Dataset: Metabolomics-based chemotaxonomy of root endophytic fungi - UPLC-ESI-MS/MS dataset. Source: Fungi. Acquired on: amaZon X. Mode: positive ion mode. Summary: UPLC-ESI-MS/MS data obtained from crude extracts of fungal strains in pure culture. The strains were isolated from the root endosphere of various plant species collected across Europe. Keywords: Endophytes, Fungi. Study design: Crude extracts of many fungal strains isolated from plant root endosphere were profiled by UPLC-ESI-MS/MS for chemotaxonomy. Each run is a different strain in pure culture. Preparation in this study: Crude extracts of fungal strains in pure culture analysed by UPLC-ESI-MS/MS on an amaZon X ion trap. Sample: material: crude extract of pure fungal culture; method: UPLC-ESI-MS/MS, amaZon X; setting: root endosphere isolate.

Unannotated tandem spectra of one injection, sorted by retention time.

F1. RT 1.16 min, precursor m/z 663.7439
449.1564	75
495.1175	456
496.1058	205
498.0223	60
508.0852	93
551.2061	941
552.2026	413
607.2964	999
608.3314	561
609.1510	64
628.1783	109
633.1475	53
659.9598	72
660.8964	64

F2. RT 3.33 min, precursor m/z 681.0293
369.8230	299
372.8568	493
373.8965	851
374.9342	565
528.8151	318
609.0848	394
612.9595	363
643.2735	436
643.9610	550
646.0416	460
649.8661	339
661.1157	999
662.9465	558
674.0891	627

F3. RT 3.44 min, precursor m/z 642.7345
314.8647	301
317.8655	239
330.8834	756
332.9020	999
334.9624	189
335.9887	306
381.9331	225
589.9635	183
611.0219	271
622.4948	203
622.9890	277
623.9484	203
624.9337	222
630.3983	175

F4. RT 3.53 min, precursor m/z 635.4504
329.0438	999
329.8448	110
339.8660	101
416.0529	122
431.7401	126
440.9279	103
489.8971	144
527.9908	223
584.8966	257
585.9681	195
600.0243	168
615.9831	246
616.8339	108
617.1495	174

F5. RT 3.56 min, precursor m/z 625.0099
250.0217	110
280.9279	122
298.9051	921
316.8458	906
317.3571	112
328.8837	999
329.8913	146
331.0164	405
365.8345	102
418.6836	159
508.9597	113
565.1163	218
588.0941	188
607.2551	225

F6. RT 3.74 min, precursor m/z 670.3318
309.0534	399
339.8733	356
355.6811	345
473.9905	421
573.9908	384
603.9957	704
610.0399	444
621.9738	477
639.0682	336
639.9247	999
650.0577	802
651.6480	523
651.9587	783
654.2193	452

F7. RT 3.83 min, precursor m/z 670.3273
312.8246	387
340.9534	842
361.0187	704
428.8969	400
430.9281	397
488.8656	465
512.5596	451
632.9934	609
649.3691	708
650.0170	562
650.1667	430
651.0510	999
652.0865	826
653.1224	910

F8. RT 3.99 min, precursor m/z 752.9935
284.9921	31
312.8593	20
314.9493	112
329.9759	28
330.8389	34
332.9115	539
423.9539	19
440.8887	60
441.9771	89
442.9335	999
443.9771	27
445.9388	82
556.2103	22
720.9989	25

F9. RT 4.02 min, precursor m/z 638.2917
327.9321	113
328.9187	97
332.8911	74
577.9244	517
578.9773	110
589.9548	226
590.8627	98
605.9902	124
606.9451	75
608.0178	999
608.9496	219
620.0089	162
620.9651	80
622.3589	78

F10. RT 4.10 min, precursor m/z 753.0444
429.9688	999
431.9341	357
443.0013	685
443.9796	192
473.9972	162
475.8651	168
713.9591	192
718.1782	181
733.0845	242
733.5530	182
733.9775	170
734.3240	158
735.2117	288
736.0083	348

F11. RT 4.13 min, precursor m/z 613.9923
332.8873	144
517.9417	42
519.9921	113
520.8379	58
537.9132	115
559.9705	55
576.0118	46
577.0002	48
577.9717	999
579.0015	498
594.9670	55
595.8710	164
596.1089	135
597.0947	121

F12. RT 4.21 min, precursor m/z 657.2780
332.9455	44
344.8983	125
346.8882	139
485.9691	201
486.9856	51
503.9863	101
608.9844	37
620.0630	25
621.1108	196
622.1426	112
637.9924	30
638.2569	27
639.1549	999
640.1202	250

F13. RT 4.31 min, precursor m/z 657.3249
344.8669	39
346.8858	32
486.0225	95
486.9727	45
566.9031	31
607.9648	57
608.9703	80
610.0005	98
621.0693	111
622.0864	90
637.0078	39
638.1144	60
639.1337	999
640.1406	474

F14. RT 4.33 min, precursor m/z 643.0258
284.1427	388
330.8411	291
331.9948	898
332.9430	999
333.8969	260
352.0136	411
577.9548	490
594.0596	313
596.0011	201
611.9286	227
622.9503	263
623.1458	388
624.0233	754
625.0605	601

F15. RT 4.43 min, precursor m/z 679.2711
242.0218	184
322.1296	372
325.9592	195
372.8766	200
435.1269	538
453.4919	182
545.0137	169
548.2660	492
659.1830	560
661.0606	376
661.4325	999
661.9060	188
662.1384	173
662.4844	269

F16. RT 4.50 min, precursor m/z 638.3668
546.0062	58
560.0123	149
561.0103	47
562.9767	49
575.9899	89
577.0038	41
578.0073	550
578.9936	180
589.9869	130
590.9924	97
606.1293	62
607.0953	38
608.0276	999
609.0151	371

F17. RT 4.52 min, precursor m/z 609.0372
312.9772	56
313.9188	47
314.8997	854
315.8973	100
316.9299	47
517.0177	40
518.0104	26
547.0228	60
548.0085	22
549.0163	381
550.0180	125
577.0823	35
579.0519	999
580.0447	336

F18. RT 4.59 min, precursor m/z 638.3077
559.9681	124
562.9634	85
574.9312	70
576.0123	89
577.9579	464
578.9817	147
589.9894	167
606.0277	283
606.9963	196
608.0026	999
609.0099	359
617.9779	66
619.0415	89
620.0082	92

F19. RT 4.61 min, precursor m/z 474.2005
186.9556	95
257.8889	124
287.8912	103
305.9178	571
326.9888	79
354.9175	79
371.9106	71
372.9485	128
387.9290	112
425.9528	999
426.9619	286
441.9641	130
455.9537	585
457.0667	83

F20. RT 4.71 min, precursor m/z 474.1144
186.9500	201
257.8833	188
287.9278	404
288.9663	146
305.9079	999
306.9784	165
354.9316	294
372.9120	166
409.9335	223
426.0033	956
441.9356	170
445.9881	121
454.0884	128
455.9666	620

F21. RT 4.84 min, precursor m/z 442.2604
161.9314	198
259.9710	156
277.8275	143
278.9241	116
311.9744	204
312.8831	201
339.8990	174
353.9612	152
355.9999	349
379.9696	296
393.9953	186
397.9610	999
399.0455	115
423.9524	437

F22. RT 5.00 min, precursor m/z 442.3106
248.1182	262
277.8431	261
285.8518	285
379.9806	525
387.8337	278
391.9821	548
393.9647	527
395.9405	273
408.0360	271
412.0045	533
421.9925	999
422.9572	416
423.9904	406
426.0318	430

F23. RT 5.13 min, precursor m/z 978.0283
591.9875	104
609.9973	282
622.0022	682
634.0225	684
638.0072	122
640.0122	999
652.0336	297
732.2693	194
732.5398	114
958.0000	159
958.5610	108
959.0369	100
959.8121	254
960.0709	134

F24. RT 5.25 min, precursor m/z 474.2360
190.8752	304
216.8870	247
291.9657	234
309.9726	266
316.9624	207
354.9063	341
423.9417	221
425.9041	750
426.9220	284
441.9612	732
445.9557	208
453.9216	312
455.9776	999
457.0053	338

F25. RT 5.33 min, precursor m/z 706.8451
305.0869	18
366.0750	15
380.1200	36
398.1331	315
399.1537	96
400.0540	18
414.1779	11
426.1281	16
440.2403	10
528.1851	18
544.2415	11
560.2900	999
561.2932	289
562.3584	44

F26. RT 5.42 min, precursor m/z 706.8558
366.1468	14
380.2310	34
381.2274	12
398.1693	341
399.1554	74
560.2871	999
561.2914	409
562.2543	69
618.3334	20
619.4603	17
630.3319	13
688.1689	21
689.0670	12
704.4829	30

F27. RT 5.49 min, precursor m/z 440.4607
245.9246	106
257.9517	40
320.9106	427
321.8552	84
337.9550	74
378.0722	60
391.9554	999
392.9409	252
397.9192	153
420.9153	104
421.9209	927
422.0817	108
423.0114	229
423.9178	122

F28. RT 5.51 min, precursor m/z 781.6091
363.9836	191
699.1674	191
713.2375	184
731.2474	747
732.1434	318
733.1401	334
745.1580	487
747.1467	239
749.0810	222
760.6971	293
761.1550	760
762.2007	789
763.2142	999
764.1558	495

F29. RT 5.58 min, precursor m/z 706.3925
398.1444	329
399.1107	65
558.2747	168
559.2781	68
560.2883	999
561.3053	237
601.0836	66
656.1409	74
668.1541	64
686.1545	209
687.1874	134
688.1594	142
689.0698	126
704.4260	106

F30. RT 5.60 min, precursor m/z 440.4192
270.9579	113
320.9358	589
321.9475	133
322.9534	116
337.9472	204
338.9441	69
379.9718	79
391.9659	560
392.9623	304
397.9445	64
420.9312	71
421.9268	999
422.9151	241
423.9724	62

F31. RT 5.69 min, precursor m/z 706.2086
398.1099	208
416.0204	129
560.3137	999
561.3053	429
586.0858	80
618.3043	72
630.3697	195
656.1201	92
670.0038	108
674.1271	98
686.2023	200
687.1559	226
688.1623	223
689.0925	114

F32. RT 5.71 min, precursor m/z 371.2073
166.8031	357
209.0450	350
246.8042	458
263.9599	364
295.0678	431
295.9594	565
319.9807	388
322.8049	481
325.0539	502
334.0047	465
338.1107	422
339.9065	999
350.8375	527
353.7456	370

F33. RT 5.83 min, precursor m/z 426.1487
283.8115	67
289.8926	108
296.0155	84
306.9057	519
308.9546	73
323.9381	999
324.8480	148
340.9686	84
359.9500	81
377.9533	65
381.9070	104
389.9786	139
398.0022	102
407.9014	107

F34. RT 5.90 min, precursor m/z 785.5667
350.0363	123
681.1666	201
699.1962	205
731.2738	372
733.2378	137
737.1759	127
748.1923	156
749.2404	759
751.2473	265
753.2538	143
765.1911	837
766.1984	470
767.2640	999
768.1446	131

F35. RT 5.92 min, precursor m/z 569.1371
270.9344	394
288.8959	645
410.8736	385
411.9031	135
428.9149	312
472.9470	400
474.0090	148
488.9892	203
490.9832	300
508.9847	284
515.0351	171
533.0010	320
550.9995	999
552.0381	255

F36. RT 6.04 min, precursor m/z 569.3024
271.9817	227
288.8787	345
410.9199	534
447.1545	179
506.9923	189
508.9392	515
521.0533	200
532.7754	188
533.0942	639
533.9270	311
549.0820	831
550.0262	710
551.0485	999
552.1300	359

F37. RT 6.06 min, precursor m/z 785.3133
402.0130	144
685.1951	195
703.2214	232
717.2406	246
721.2538	151
733.3804	150
735.2927	313
747.3135	227
749.2896	343
751.2629	347
753.2670	237
765.2729	898
766.3298	368
767.2936	999

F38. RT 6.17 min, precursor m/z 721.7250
213.0515	200
251.0667	262
269.0229	152
314.9421	107
377.1544	300
395.1505	339
413.1109	199
444.9669	212
575.2668	163
684.1349	98
701.1628	255
702.1417	272
703.3629	999
704.3365	555

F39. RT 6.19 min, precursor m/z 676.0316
400.0328	208
474.9796	141
607.9692	91
620.0553	130
622.1091	114
625.1616	100
628.1255	95
638.1121	200
639.1622	136
640.0873	390
644.1753	103
656.1180	999
657.1321	378
658.1231	587

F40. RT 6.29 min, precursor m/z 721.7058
426.8943	222
440.0060	660
440.9665	308
634.0529	183
671.1799	195
672.0504	234
684.1078	294
686.0397	308
688.1754	186
701.0917	593
701.2654	349
702.1500	999
703.1929	540
704.1426	575

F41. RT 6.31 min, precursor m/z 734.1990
423.8640	188
439.9198	172
441.8504	440
458.9604	242
612.9987	353
614.1210	202
684.1331	385
685.0966	542
686.1398	584
698.0598	211
714.1580	999
715.0668	715
716.0943	986
717.1735	432

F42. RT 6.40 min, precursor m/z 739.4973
253.0827	163
271.0571	152
413.1240	193
431.0911	124
575.2025	91
579.1350	199
593.2534	304
663.3091	157
688.1939	92
702.2219	104
706.1882	105
719.1934	239
720.1418	186
721.3572	999

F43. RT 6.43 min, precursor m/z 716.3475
426.0187	189
439.9281	329
440.8886	575
441.9449	169
595.0294	364
597.1027	709
598.0171	197
668.1138	999
669.1493	424
682.1111	172
696.0892	445
697.1987	222
698.1659	629
699.1434	272

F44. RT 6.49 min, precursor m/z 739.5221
591.1530	246
593.0021	215
670.1871	257
671.1932	221
688.1937	197
702.1750	695
703.1905	241
704.1225	210
706.1489	288
707.1990	222
719.1463	701
720.1502	999
721.2895	456
722.1645	474

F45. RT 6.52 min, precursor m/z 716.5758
423.9965	177
440.9928	193
576.9510	191
597.0671	726
598.0615	407
668.1180	712
669.1996	231
670.1398	222
680.1661	230
696.0882	534
697.1045	326
698.1558	999
699.1002	435
700.1566	171

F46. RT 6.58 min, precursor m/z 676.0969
596.1566	62
598.1406	64
614.0976	62
622.1569	310
624.1060	118
626.1172	96
638.1636	176
639.0703	103
640.1403	999
642.1348	167
644.1539	108
656.1346	692
657.1295	230
658.1424	894

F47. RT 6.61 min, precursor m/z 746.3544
437.9633	80
455.9210	140
625.1315	146
627.1080	999
628.0984	270
697.0063	79
698.1661	232
699.1453	80
710.1824	82
714.2021	137
726.1669	214
727.2301	285
728.1773	532
729.1718	191

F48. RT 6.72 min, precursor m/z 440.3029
275.9446	137
289.9326	999
290.8462	159
308.9564	101
320.9475	391
321.9142	149
337.9588	852
353.9736	178
373.9235	136
391.9355	264
394.0050	109
403.9909	95
420.9712	103
422.0250	160

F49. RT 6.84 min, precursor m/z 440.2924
254.9222	133
274.9502	115
289.9714	999
290.9488	122
293.0063	98
320.9357	661
337.9658	888
339.0268	229
350.9232	106
363.9238	185
376.9465	116
391.9306	376
393.9626	147
403.9741	156

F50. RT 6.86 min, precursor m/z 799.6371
226.9639	147
288.0210	130
382.0052	130
399.9774	245
487.0122	153
505.0013	999
506.0640	201
717.2020	156
745.2300	233
749.2516	180
763.2739	312
767.2836	148
781.2826	776
782.2925	318

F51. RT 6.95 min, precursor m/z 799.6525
322.0351	220
349.9817	266
363.9794	177
381.9412	314
399.9825	234
471.0314	235
487.0265	182
505.0739	433
506.0623	174
731.3026	194
749.2663	343
763.2728	389
781.2625	999
782.2471	318

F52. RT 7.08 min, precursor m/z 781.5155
226.9931	157
382.0206	173
459.0083	168
468.9841	231
477.0396	152
487.0284	539
505.0189	960
713.2343	231
717.2623	158
731.2645	292
745.2377	361
749.2752	323
763.2492	999
764.2392	225

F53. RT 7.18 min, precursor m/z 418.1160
198.9879	536
227.0698	341
251.0102	203
258.9947	226
296.9706	275
300.9825	301
321.9869	437
328.9574	549
339.9760	310
349.9374	707
368.0116	867
381.9111	995
385.9999	608
399.9483	999

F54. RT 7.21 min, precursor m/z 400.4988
199.0535	533
226.9550	440
227.0760	82
249.9832	179
259.0536	162
321.9531	303
331.9502	132
340.0764	148
349.9473	564
350.9481	155
367.9499	999
368.9345	148
382.0034	652
383.0243	142

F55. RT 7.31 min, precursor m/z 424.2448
258.9064	130
259.9591	226
273.9450	889
274.8723	101
280.9744	999
306.8910	99
322.9370	226
350.9888	102
375.9111	164
378.9821	118
380.9822	342
391.9037	126
405.9641	783
406.9139	369

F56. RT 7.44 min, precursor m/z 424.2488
254.9911	191
258.9374	107
259.9277	130
273.9823	715
280.9644	999
281.9608	107
321.9855	143
322.9377	188
376.8728	100
380.9368	250
392.0135	114
395.8686	105
405.9632	632
406.9428	458

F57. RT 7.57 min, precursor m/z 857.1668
413.9698	199
423.9901	184
439.9822	999
454.0222	200
454.9351	67
455.9627	130
465.9823	217
738.1965	43
755.2392	66
809.2938	86
836.2704	88
837.1562	48
838.3221	69
839.3068	73

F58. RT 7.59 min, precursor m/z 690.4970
612.1564	124
622.1112	402
630.1506	120
636.0572	162
640.1004	422
641.1365	133
654.1300	929
655.1292	208
656.1915	210
658.1251	159
670.1674	282
671.1616	200
672.1339	999
673.1489	207

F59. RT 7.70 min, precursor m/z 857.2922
423.9615	105
437.0058	160
439.9982	700
440.9843	127
453.9460	135
454.8900	126
455.9285	999
456.9316	190
808.2689	87
809.2274	96
836.3295	95
837.1240	83
838.2542	165
839.2481	125

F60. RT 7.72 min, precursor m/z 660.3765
592.0751	122
608.1279	91
610.1006	312
611.0675	78
622.1489	77
624.1131	578
625.0330	152
626.1236	183
627.1312	87
628.1455	131
640.1257	560
641.1089	249
642.1115	999
643.1093	363

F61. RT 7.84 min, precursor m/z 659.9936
598.1494	145
608.0459	193
609.1562	149
610.1816	212
622.1152	190
624.0785	365
626.1505	999
627.1371	207
628.1275	204
640.1699	930
641.1473	359
642.0591	602
642.3054	138
643.0157	132

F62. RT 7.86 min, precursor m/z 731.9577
337.9457	96
411.9478	131
421.9597	115
423.9686	104
439.9571	999
440.9809	174
517.0550	127
587.0430	293
694.2246	112
711.1295	157
712.1442	582
713.1735	301
714.2081	638
715.2062	145

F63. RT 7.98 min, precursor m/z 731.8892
337.9457	97
421.9309	42
440.0068	999
440.9778	255
441.9973	71
611.0663	82
612.0981	43
613.1330	57
682.1949	49
694.2017	56
712.1759	148
713.1231	50
714.1821	518
715.1984	43

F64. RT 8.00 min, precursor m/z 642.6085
564.0924	168
565.1131	134
567.0759	157
582.1242	489
583.0516	231
592.1226	449
593.0684	182
610.1340	999
611.1340	386
614.1221	182
622.0889	171
623.1191	155
624.1115	818
625.1205	305

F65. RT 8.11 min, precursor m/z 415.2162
117.0534	63
119.0334	999
120.0579	46
127.0984	30
133.0278	137
151.1452	42
246.8739	57
258.9435	40
276.9430	122
277.9471	27
278.9193	61
294.9423	143
396.9682	81
397.9391	30

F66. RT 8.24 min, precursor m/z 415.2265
115.0490	46
119.0540	999
133.0144	154
246.9643	49
249.9591	50
258.9504	55
276.9890	57
278.9908	56
295.0424	57
356.1147	243
374.1436	316
379.9892	72
396.9974	166
398.1177	49

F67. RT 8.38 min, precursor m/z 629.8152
477.9911	183
584.9611	87
586.9331	739
587.9426	307
593.9777	54
596.8826	77
600.0302	58
601.9335	84
610.1376	84
611.1288	579
612.0679	341
612.9979	140
614.9287	999
615.9013	305

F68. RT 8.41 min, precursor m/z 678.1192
383.9333	97
388.9899	104
538.9828	255
557.0544	134
571.0706	157
589.1806	128
608.1454	100
626.1906	177
640.1495	374
641.1013	208
642.1216	225
658.1910	999
659.1734	310
660.0571	435

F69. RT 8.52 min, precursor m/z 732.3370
337.9638	164
422.0435	50
423.0151	59
439.9823	999
441.0059	264
441.9001	53
580.1046	96
677.2938	62
678.3270	51
695.2877	47
712.2593	98
713.3129	148
714.2063	260
715.2460	67

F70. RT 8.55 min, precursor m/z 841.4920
397.9378	158
424.0013	709
424.9571	199
439.9875	999
441.0130	143
512.9800	154
529.9653	137
530.9570	142
549.0129	161
803.1195	340
821.1246	438
822.2290	188
823.3004	183
824.2875	133

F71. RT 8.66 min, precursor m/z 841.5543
371.9366	204
397.9749	116
423.9775	891
424.9704	210
439.9538	999
440.9844	246
514.9308	204
533.0347	179
550.9627	111
787.1297	110
821.1982	281
822.2153	146
823.0856	113
823.3544	208

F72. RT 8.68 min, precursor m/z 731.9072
337.9833	358
414.8813	137
439.9786	999
441.0089	416
441.9759	190
580.0934	104
694.1884	114
696.1818	94
711.3123	291
712.1954	240
713.0624	172
713.2174	95
714.2128	245
715.1931	139

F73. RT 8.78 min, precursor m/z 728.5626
290.0237	120
310.9243	393
337.9614	999
338.9586	113
403.9274	104
412.8837	595
422.0246	129
439.9641	968
440.9294	208
578.0836	267
708.2448	155
709.1654	336
710.2015	237
711.0624	96

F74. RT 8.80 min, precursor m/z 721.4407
263.0394	300
302.9680	214
315.0443	251
377.2189	254
395.1436	187
413.0851	365
517.1262	222
598.1406	280
655.2095	189
701.1793	720
702.2506	377
703.1839	999
703.5266	500
704.2753	487

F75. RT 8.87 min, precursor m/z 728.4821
289.9238	99
310.9076	212
320.9160	85
337.9591	617
399.9373	72
412.8646	306
439.9492	999
440.9858	186
578.0223	162
707.8999	95
708.1254	105
709.2570	195
710.1465	173
711.2787	113

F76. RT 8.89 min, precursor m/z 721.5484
349.0390	219
565.2096	198
582.1389	170
594.1572	705
604.0847	145
661.1433	140
673.4926	139
674.2277	392
684.0764	171
686.1639	152
701.2543	243
702.1732	208
703.3649	999
704.3472	290

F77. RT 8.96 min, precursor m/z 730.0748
289.9488	55
320.9764	57
337.9188	124
392.0287	49
392.9521	37
396.9985	65
403.9059	37
404.9023	39
421.9414	68
439.9638	999
440.9442	116
710.1777	58
711.1660	54
712.1407	63

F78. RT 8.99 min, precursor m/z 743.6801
388.9966	945
389.9981	171
575.1907	999
576.1187	244
576.3142	81
681.9103	48
693.3795	55
709.1414	57
719.8038	48
723.0877	64
723.3171	49
724.2437	109
725.1890	103
726.1677	71

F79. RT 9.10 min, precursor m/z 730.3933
289.9927	51
310.8571	26
320.9492	74
337.9713	410
339.0063	63
391.9691	57
421.9437	61
422.9520	25
439.9469	999
441.0002	256
579.1428	27
580.0529	42
711.1305	48
712.1857	42

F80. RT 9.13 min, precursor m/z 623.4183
369.0049	527
422.9982	974
423.9397	416
477.0730	488
477.9882	397
495.0997	271
551.1600	868
569.1641	999
585.2500	252
603.1006	501
603.5983	184
604.0742	584
605.1461	195
606.1486	225

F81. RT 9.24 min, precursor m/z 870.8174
558.2271	67
560.1825	84
576.2350	125
577.2203	51
578.1602	45
582.2635	90
594.2491	999
595.2397	305
596.2297	59
834.3392	73
835.3738	37
852.4034	868
853.3219	459
854.3312	64

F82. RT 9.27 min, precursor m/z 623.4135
237.8968	224
332.9388	315
338.8456	241
349.0403	431
369.0565	227
396.9905	300
441.7728	345
467.9097	285
468.8705	277
477.2020	270
592.2593	443
605.1318	251
606.1345	474
621.3596	999

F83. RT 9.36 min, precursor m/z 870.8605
537.1713	118
558.1155	128
560.1216	81
577.2849	93
578.1593	99
582.2111	129
592.2220	176
594.1667	947
595.2495	359
850.4116	77
851.3026	99
852.3863	999
853.3496	646
854.4244	163

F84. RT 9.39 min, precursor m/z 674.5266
304.0006	100
578.0956	155
588.1406	93
597.1791	64
606.0924	475
607.0848	162
624.0848	999
625.1084	341
642.1329	60
643.1400	71
654.0966	152
655.1714	88
656.1599	334
657.1634	122

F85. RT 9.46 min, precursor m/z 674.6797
365.9048	223
580.0424	138
588.0372	127
606.0873	836
607.1480	213
622.0452	148
624.0845	999
625.1243	327
640.9695	126
642.1387	188
643.2255	212
653.9164	124
656.1184	481
657.1458	139

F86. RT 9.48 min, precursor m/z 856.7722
306.1194	99
562.2452	81
563.2229	64
564.1689	50
565.2271	38
568.2892	32
578.1788	73
579.1985	33
580.2375	409
581.2606	131
594.2229	94
820.4005	93
838.3806	999
839.3580	461

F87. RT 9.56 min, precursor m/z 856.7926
306.1161	58
546.1246	33
549.2241	30
562.1600	63
563.1503	35
578.1528	31
580.2549	306
581.1650	171
820.3457	99
821.3381	70
836.3455	55
838.3442	999
839.3277	522
840.2857	50

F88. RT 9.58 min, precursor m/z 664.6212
272.9554	72
277.0555	297
278.1432	106
396.9906	81
536.1500	95
551.2550	239
552.2643	109
553.2947	83
607.2937	142
644.2139	71
645.1725	85
646.1333	92
647.3466	999
648.3361	261

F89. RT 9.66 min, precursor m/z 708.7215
235.0311	353
321.1275	434
406.0113	354
457.1469	371
515.3046	300
623.3307	339
634.1781	303
658.1504	509
671.1158	355
689.1893	462
690.8977	999
691.1790	388
691.3582	777
692.4427	421

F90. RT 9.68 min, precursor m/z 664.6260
423.9904	226
435.0868	241
495.0081	278
549.2258	357
551.2919	539
559.2198	207
607.3263	709
608.4395	226
609.3292	303
645.1425	240
645.5472	288
646.9219	358
647.2549	999
648.3397	405

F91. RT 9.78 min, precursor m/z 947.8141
389.0483	744
390.0358	111
395.0686	129
575.2455	999
576.2087	189
581.2943	251
582.3004	86
599.2760	40
761.4055	649
762.4008	265
785.5696	108
786.4205	39
885.6121	68
910.3455	40
